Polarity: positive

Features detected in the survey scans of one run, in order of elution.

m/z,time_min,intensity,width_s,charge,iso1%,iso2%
622.623,14.66,1.2e1,5,-,-,-
352.322,14.67,5.3e1,3,-,-,-
245.876,14.67,1.6e1,4,-,-,-
566.580,14.67,1.4e1,4,-,-,-
615.408,14.68,4.0e1,4,-,-,-
599.415,14.68,3.7e1,4,-,-,-
142.988,14.68,2.5e1,7,-,-,-
1318.642,14.69,4.4e1,3,-,-,-
506.249,14.69,3.3e1,6,-,-,-
1025.463,14.69,1.3e1,6,-,-,-
497.308,14.70,6.6e1,5,-,-,-
367.630,14.70,5.3e1,2,-,-,-
668.340,14.70,4.9e1,2,1,48,-
588.235,14.70,2.8e1,2,-,-,-
725.380,14.70,2.5e1,3,-,-,-
368.624,14.70,2.5e1,3,-,-,-
578.558,14.70,1.7e1,7,-,-,-
927.242,14.70,1.4e1,5,-,-,-
647.384,14.70,1.3e1,5,-,-,-
580.560,14.70,1.3e1,6,-,-,-
740.486,14.71,5.7e1,5,-,-,-
624.311,14.71,3.4e1,4,2,60,-
383.692,14.71,2.7e1,3,-,-,-
186.985,14.71,2.7e1,5,-,-,-
710.395,14.71,2.3e1,2,-,-,-
691.442,14.71,4.1e1,6,-,-,-
967.536,14.71,3.9e1,15,-,-,-
633.408,14.71,3.0e1,7,-,-,-
494.469,14.71,1.8e1,4,-,-,-
765.379,14.71,1.3e1,4,-,-,-
547.396,14.72,5.4e1,3,-,-,-
384.184,14.72,4.8e1,5,-,-,-
543.203,14.72,4.2e1,5,-,-,-
624.805,14.72,2.1e1,3,-,-,-
584.492,14.72,1.5e1,5,-,-,-
1250.634,14.72,1.1e1,9,-,-,-
615.399,14.73,4.7e1,5,-,-,-
912.291,14.73,1.4e1,4,-,-,-
728.469,14.74,3.1e1,7,-,-,-
335.157,14.74,2.0e1,2,-,-,-
968.532,14.74,1.9e1,7,-,-,-
590.550,14.74,1.6e1,4,-,-,-
737.900,14.74,1.5e1,7,-,-,-
113.965,14.75,1.4e1,3,-,-,-
639.115,14.76,2.6e1,4,-,-,-
618.418,14.76,2.1e1,7,-,-,-
550.518,14.76,1.9e1,8,-,-,-
492.445,14.76,1.9e1,5,-,-,-
632.598,14.76,1.6e1,6,-,-,-
648.643,14.76,1.6e1,4,-,-,-
594.592,14.76,2.1e1,10,-,-,-
518.470,14.76,1.5e1,3,-,-,-
101.010,14.76,1.2e1,4,-,-,-
506.460,14.77,1.6e1,6,-,-,-
618.590,14.77,1.5e1,3,-,-,-
636.630,14.77,1.2e1,9,-,-,-
223.988,14.78,2.5e1,9,-,-,-
608.608,14.78,1.8e1,7,-,-,-
689.126,14.78,1.4e1,5,-,-,-
538.203,14.78,1.2e1,4,-,-,-
271.091,14.79,3.6e1,3,-,-,-
536.508,14.79,2.1e1,6,-,-,-
520.489,14.79,1.7e1,3,-,-,-
380.343,14.79,1.6e1,4,-,-,-
674.431,14.80,5.6e1,7,-,-,-
112.517,14.80,3.8e1,73,-,-,-
755.497,14.80,2.7e1,8,-,-,-
486.293,14.80,2.6e1,5,-,-,-
1023.469,14.80,2.1e1,6,-,-,-
506.263,14.80,2.0e1,4,-,-,-
606.589,14.80,1.7e1,6,-,-,-
624.313,14.80,1.5e1,3,-,-,-
384.691,14.80,1.2e1,4,-,-,-
530.379,14.81,6.7e1,4,-,-,-
383.180,14.81,5.9e1,5,-,-,-
691.433,14.82,6.0e1,11,-,-,-
284.913,14.82,3.0e1,10,-,-,-
182.192,14.82,1.8e1,10,-,-,-
543.194,14.82,5.5e1,13,-,-,-
384.189,14.82,3.5e1,5,-,-,-
618.599,14.82,1.9e1,4,-,-,-
245.883,14.83,2.9e1,4,-,-,-
592.581,14.83,2.3e1,3,-,-,-
468.279,14.84,3.2e1,14,-,-,-
383.690,14.84,3.0e1,3,-,-,-
687.130,14.84,2.8e1,8,-,-,-
580.208,14.84,2.7e1,6,-,-,-
564.548,14.84,1.8e1,5,-,-,-
606.589,14.84,1.7e1,6,-,-,-
868.544,14.84,1.4e1,3,-,-,-
689.453,14.84,1.4e1,3,-,-,-
527.430,14.85,1.7e1,2,-,-,-
602.540,14.85,1.5e1,4,-,-,-
582.237,14.86,2.6e1,4,-,-,-
616.420,14.86,2.4e1,4,-,-,-
144.986,14.86,2.2e1,10,-,-,-
1025.473,14.86,2.1e1,4,-,-,-
1027.458,14.86,1.3e1,3,-,-,-
482.468,14.87,2.8e1,6,-,-,-
552.536,14.87,2.4e1,7,-,-,-
454.221,14.87,2.0e1,3,-,-,-
609.613,14.87,1.7e1,4,-,-,-
685.131,14.87,1.7e1,6,-,-,-
562.527,14.87,1.6e1,7,-,-,-
158.966,14.87,1.3e1,5,-,-,-
968.544,14.87,1.3e1,4,-,-,-
545.412,14.87,1.3e1,3,-,-,-
311.264,14.87,2.3e1,6,-,-,-
522.490,14.87,2.1e1,4,-,-,-
526.524,14.87,1.8e1,6,-,-,-
101.011,14.87,1.3e1,4,-,-,-
646.612,14.87,1.2e1,3,-,-,-
508.269,14.89,5.5e1,6,-,-,-
284.910,14.89,3.3e1,4,-,-,-
641.125,14.89,3.1e1,10,-,-,-
991.541,14.89,2.8e1,3,-,-,-
594.592,14.89,2.7e1,6,-,-,-
548.525,14.89,1.8e1,4,-,-,-
504.445,14.89,1.6e1,4,-,-,-
156.988,14.89,1.5e1,6,-,-,-
630.586,14.89,1.2e1,4,-,-,-
636.606,14.90,1.3e1,5,-,-,-
591.567,14.90,1.2e1,4,-,-,-
186.976,14.91,4.5e1,7,-,-,-
508.478,14.91,2.5e1,12,-,-,-
566.567,14.91,2.4e1,6,-,-,-
480.449,14.91,2.2e1,11,-,-,-
300.985,14.91,1.7e1,6,-,-,-
969.563,14.92,6.0e1,14,1,46,-
182.964,14.92,4.4e1,23,-,-,-
574.512,14.92,1.3e1,8,-,-,-
542.203,14.93,5.4e1,9,-,-,-
292.618,14.93,1.9e1,6,-,-,-
606.584,14.93,1.8e1,4,-,-,-
577.545,14.93,1.4e1,5,-,-,-
145.956,14.93,4.2e1,8,-,-,-
450.274,14.93,2.8e1,9,-,-,-
682.157,14.93,2.7e1,4,-,-,-
510.495,14.93,2.4e1,5,-,-,-
548.506,14.93,2.2e1,5,-,-,-
689.142,14.93,1.6e1,5,-,-,-
466.425,14.93,1.5e1,5,-,-,-
436.373,14.93,1.2e1,4,-,-,-
637.639,14.93,1.2e1,7,-,-,-
291.616,14.94,2.9e1,16,-,-,-
138.975,14.94,1.7e1,4,-,-,-
284.914,14.95,4.1e1,8,-,-,-
1025.481,14.95,2.6e1,5,-,-,-
538.208,14.95,2.4e1,5,-,-,-
580.583,14.95,2.3e1,4,-,-,-
662.658,14.95,1.7e1,6,-,-,-
715.209,14.95,1.5e1,3,-,-,-
544.201,14.96,3.1e1,8,-,-,-
616.411,14.96,3.0e1,6,-,-,-
530.348,14.96,2.3e1,4,-,-,-
344.008,14.97,1.7e1,5,-,-,-
364.341,14.97,1.6e1,3,-,-,-
498.498,14.97,1.4e1,4,-,-,-
593.592,14.97,1.2e1,3,-,-,-
100.013,14.98,4.0e1,11,-,-,-
682.140,14.98,3.3e1,8,-,-,-
165.987,14.98,2.6e1,11,-,-,-
689.127,14.98,2.0e1,11,-,-,-
584.222,14.98,1.6e1,14,-,-,-
182.967,14.98,5.4e1,3,-,-,-
540.213,14.98,2.4e1,5,3,115,-
554.570,14.98,2.0e1,4,-,-,-
1026.469,14.98,1.6e1,5,-,-,-
453.348,14.98,1.3e1,4,-,-,-
687.131,14.99,3.2e1,9,-,-,-
554.554,14.99,2.4e1,5,-,-,-
688.144,14.99,1.6e1,4,-,-,-
182.190,14.99,1.6e1,6,-,-,-
142.990,15.00,3.4e1,11,-,-,-
571.446,15.00,1.3e1,4,-,-,-
380.328,15.00,1.1e1,7,-,-,-
1125.403,15.01,1.7e1,4,-,-,-
617.415,15.02,2.3e1,5,-,-,-
545.197,15.02,2.3e1,6,-,-,-
469.295,15.02,1.4e1,5,-,-,-
542.209,15.03,5.4e1,4,-,-,-
399.403,15.03,3.5e1,4,-,-,-
548.505,15.03,3.0e1,4,-,-,-
562.540,15.03,2.1e1,4,-,-,-
539.202,15.04,4.7e1,6,-,-,-
580.207,15.04,4.2e1,14,1,51,-
340.166,15.04,3.3e1,4,-,-,-
524.507,15.04,2.7e1,10,-,-,-
567.567,15.04,1.5e1,7,-,-,-
579.549,15.04,1.4e1,6,-,-,-
615.390,15.04,3.1e1,4,-,-,-
616.402,15.04,3.0e1,4,-,-,-
530.318,15.04,2.2e1,5,-,-,-
927.243,15.04,1.8e1,4,-,-,-
646.616,15.04,1.6e1,5,-,-,-
449.266,15.05,6.6e1,7,-,-,-
453.789,15.05,3.8e1,9,-,-,-
510.482,15.05,3.3e1,5,-,-,-
523.233,15.05,2.8e1,5,-,-,-
574.536,15.05,2.6e1,10,-,-,-
604.582,15.05,2.5e1,7,-,-,-
539.536,15.05,1.3e1,6,-,-,-
601.407,15.05,1.2e1,4,-,-,-
379.289,15.05,1.1e1,4,-,-,-
735.468,15.06,5.4e1,4,-,-,-
522.502,15.06,3.6e1,6,-,-,-
399.398,15.06,2.9e1,3,-,-,-
508.474,15.06,2.8e1,3,-,-,-
529.253,15.06,2.1e1,4,-,-,-
648.628,15.06,2.0e1,5,-,-,-
516.321,15.06,1.9e1,4,-,-,-
101.968,15.06,1.2e1,2,-,-,-
182.963,15.07,5.6e1,6,-,-,-
376.314,15.07,5.4e1,7,1,40,-
449.257,15.07,5.2e1,4,-,-,-
538.214,15.07,2.0e1,7,-,-,-
156.993,15.07,1.9e1,4,-,-,-
642.120,15.07,1.2e1,5,-,-,-
578.562,15.08,2.1e1,5,-,-,-
117.961,15.09,2.9e1,15,-,-,-
632.618,15.09,2.3e1,5,-,-,-
608.621,15.09,1.9e1,5,-,-,-
137.964,15.09,1.5e1,6,-,-,-
496.493,15.09,2.7e1,6,-,-,-
618.597,15.09,2.3e1,6,-,-,-
256.914,15.09,2.0e1,5,-,-,-
283.275,15.09,1.5e1,3,-,-,-
575.541,15.09,1.2e1,4,-,-,-
145.957,15.10,5.9e1,28,-,-,-
284.917,15.10,4.3e1,4,-,-,-
138.979,15.10,3.6e1,22,-,-,-
991.541,15.10,2.8e1,5,-,-,-
100.956,15.10,2.4e1,4,-,-,-
605.584,15.10,2.3e1,3,-,-,-
158.972,15.10,1.8e1,5,-,-,-
635.615,15.10,1.5e1,8,-,-,-
735.454,15.11,6.5e1,2,-,-,-
282.276,15.11,6.1e1,8,-,-,-
165.991,15.11,4.1e1,13,-,-,-
715.194,15.11,2.0e1,3,-,-,-
638.631,15.11,1.8e1,7,-,-,-
315.271,15.11,1.6e1,3,-,-,-
611.465,15.11,1.5e1,4,-,-,-
509.480,15.11,1.5e1,4,-,-,-
830.500,15.11,1.3e1,6,-,-,-
245.878,15.12,4.5e1,3,-,-,-
538.525,15.12,3.7e1,13,-,-,-
539.208,15.12,3.1e1,3,-,-,-
646.617,15.12,2.4e1,8,-,-,-
624.601,15.12,1.9e1,3,-,-,-
100.960,15.13,2.4e1,8,-,-,-
969.552,15.13,2.0e1,4,-,-,-
624.621,15.13,1.9e1,7,-,-,-
103.956,15.13,1.5e1,13,-,-,-
113.967,15.14,3.1e1,16,-,-,-
594.597,15.14,2.4e1,8,-,-,-
111.278,15.14,1.3e1,11,-,-,-
534.491,15.14,3.3e1,5,-,-,-
733.454,15.14,3.0e1,6,-,-,-
505.243,15.14,2.1e1,4,-,-,-
579.546,15.14,1.7e1,6,-,-,-
554.426,15.14,1.6e1,5,-,-,-
511.506,15.14,1.5e1,4,-,-,-
144.986,15.15,5.4e1,4,-,-,-
592.570,15.15,3.3e1,4,-,-,-
526.526,15.15,2.6e1,10,-,-,-
167.988,15.15,1.7e1,12,-,-,-
871.492,15.15,1.3e1,4,-,-,-
115.966,15.16,7.3e1,16,-,-,-
114.016,15.16,3.3e1,11,-,-,-
608.600,15.16,3.0e1,4,-,-,-
239.235,15.16,2.6e1,6,-,-,-
596.603,15.16,2.2e1,5,-,-,-
156.992,15.16,2.1e1,3,-,-,-
586.524,15.16,1.8e1,4,-,-,-
684.622,15.16,1.5e1,4,-,-,-
100.012,15.17,6.9e1,33,-,-,-
284.911,15.17,3.8e1,4,-,-,-
592.583,15.17,3.2e1,4,-,-,-
552.534,15.17,2.9e1,6,-,-,-
600.402,15.17,1.9e1,5,-,-,-
182.965,15.18,6.8e1,47,-,-,-
480.449,15.18,2.3e1,3,-,-,-
664.655,15.18,1.9e1,8,-,-,-
101.010,15.19,3.8e1,37,-,-,-
578.566,15.19,3.1e1,5,-,-,-
660.642,15.19,1.8e1,11,-,-,-
102.509,15.19,1.3e1,13,-,-,-
565.532,15.19,1.2e1,4,-,-,-
467.271,15.20,4.9e1,9,-,-,-
529.261,15.20,1.9e1,5,-,-,-
540.530,15.20,3.7e1,6,-,-,-
506.469,15.20,2.0e1,9,-,-,-
536.517,15.21,3.9e1,9,-,-,-
830.513,15.21,2.8e1,3,-,-,-
715.173,15.21,2.0e1,4,-,-,-
381.216,15.22,3.6e1,3,-,-,-
512.510,15.22,3.1e1,5,-,-,-
616.571,15.22,2.4e1,5,-,-,-
633.409,15.22,2.3e1,3,-,-,-
584.587,15.22,1.8e1,3,-,-,-
575.537,15.22,1.7e1,6,-,-,-
102.128,15.22,1.5e1,5,-,-,-
623.647,15.22,1.3e1,4,-,-,-
524.516,15.23,4.1e1,10,-,-,-
871.491,15.23,3.7e1,3,-,-,-
114.015,15.23,3.0e1,28,-,-,-
548.508,15.23,2.6e1,8,-,-,-
567.553,15.23,1.5e1,4,-,-,-
113.515,15.23,1.3e1,6,-,-,-
101.508,15.24,4.9e1,35,-,-,-
866.541,15.24,2.9e1,4,-,-,-
494.807,15.24,2.2e1,4,-,-,-
156.990,15.24,1.9e1,7,-,-,-
605.583,15.24,1.6e1,3,-,-,-
523.235,15.24,1.5e1,6,-,-,-
484.389,15.24,1.4e1,3,-,-,-
564.540,15.25,3.5e1,5,-,-,-
244.889,15.25,2.6e1,6,-,-,-
555.568,15.25,2.0e1,5,-,-,-
591.561,15.25,1.8e1,3,-,-,-
188.975,15.25,1.6e1,4,-,-,-
144.983,15.25,5.7e1,23,-,-,-
110.019,15.25,3.9e1,36,-,-,-
529.407,15.25,1.6e1,5,-,-,-
549.507,15.25,1.6e1,5,-,-,-
136.023,15.25,1.3e1,5,-,-,-
829.509,15.26,6.4e1,8,-,-,-
608.606,15.26,3.9e1,4,-,-,-
646.624,15.26,2.4e1,5,-,-,-
676.650,15.26,2.1e1,7,-,-,-
167.992,15.26,1.7e1,4,-,-,-
508.484,15.27,3.3e1,14,-,-,-
510.497,15.27,3.1e1,5,-,-,-
571.459,15.27,1.3e1,5,-,-,-
634.623,15.28,3.6e1,7,-,-,-
520.481,15.28,3.3e1,5,-,-,-
103.960,15.28,1.8e1,17,-,-,-
829.496,15.29,5.1e1,8,-,-,-
578.548,15.29,3.3e1,5,-,-,-
554.563,15.29,3.1e1,4,-,-,-
541.547,15.29,1.8e1,5,-,-,-
542.205,15.29,1.8e1,5,-,-,-
101.965,15.29,1.5e1,19,-,-,-
654.569,15.29,1.3e1,4,-,-,-
670.622,15.29,1.2e1,3,-,-,-
115.965,15.30,5.7e1,13,-,-,-
534.504,15.30,3.5e1,5,-,-,-
498.497,15.30,2.9e1,3,-,-,-
273.129,15.30,2.2e1,4,-,-,-
633.608,15.30,2.0e1,5,-,-,-
570.487,15.30,1.7e1,9,-,-,-
113.519,15.30,1.5e1,9,-,-,-
576.538,15.31,3.8e1,5,-,-,-
608.597,15.31,2.9e1,5,-,-,-
308.300,15.31,2.3e1,2,-,-,-
550.528,15.32,4.1e1,11,-,-,-
540.543,15.32,3.0e1,10,-,-,-
286.906,15.32,2.0e1,5,-,-,-
137.971,15.32,1.2e1,3,-,-,-
111.965,15.32,1.1e1,3,-,-,-
574.533,15.33,3.3e1,3,-,-,-
616.561,15.33,2.4e1,7,-,-,-
525.516,15.33,1.7e1,4,-,-,-
521.479,15.33,1.4e1,5,-,-,-
357.279,15.34,3.4e1,4,-,-,-
560.134,15.34,3.2e1,3,-,-,-
492.461,15.34,1.7e1,6,-,-,-
518.455,15.34,1.7e1,4,-,-,-
582.208,15.35,5.0e1,4,-,-,-
223.990,15.35,4.8e1,24,-,-,-
546.499,15.35,2.6e1,5,-,-,-
521.493,15.35,1.6e1,6,-,-,-
560.501,15.36,2.9e1,8,-,-,-
146.983,15.36,2.6e1,3,-,-,-
482.465,15.36,1.9e1,5,-,-,-
615.405,15.36,1.7e1,3,-,-,-
649.183,15.36,1.5e1,4,-,-,-
663.656,15.36,1.4e1,5,-,-,-
102.132,15.36,1.3e1,4,-,-,-
578.558,15.36,4.6e1,11,-,-,-
566.563,15.36,4.4e1,7,-,-,-
538.524,15.36,4.3e1,8,-,-,-
554.542,15.36,3.5e1,4,-,-,-
624.623,15.36,3.2e1,10,-,-,-
512.513,15.36,2.0e1,7,-,-,-
244.883,15.36,1.9e1,4,-,-,-
586.524,15.36,1.9e1,6,-,-,-
765.493,15.36,1.9e1,4,-,-,-
601.403,15.36,1.6e1,4,-,-,-
580.210,15.36,1.5e1,6,-,-,-
872.511,15.36,1.4e1,5,-,-,-
594.590,15.37,4.4e1,6,-,-,-
510.494,15.37,3.6e1,4,-,-,-
600.411,15.37,3.5e1,3,-,-,-
467.282,15.37,2.6e1,8,-,-,-
576.550,15.38,4.3e1,7,-,-,-
142.992,15.38,3.9e1,39,-,-,-
481.310,15.38,3.1e1,4,-,-,-
484.474,15.38,2.8e1,4,-,-,-
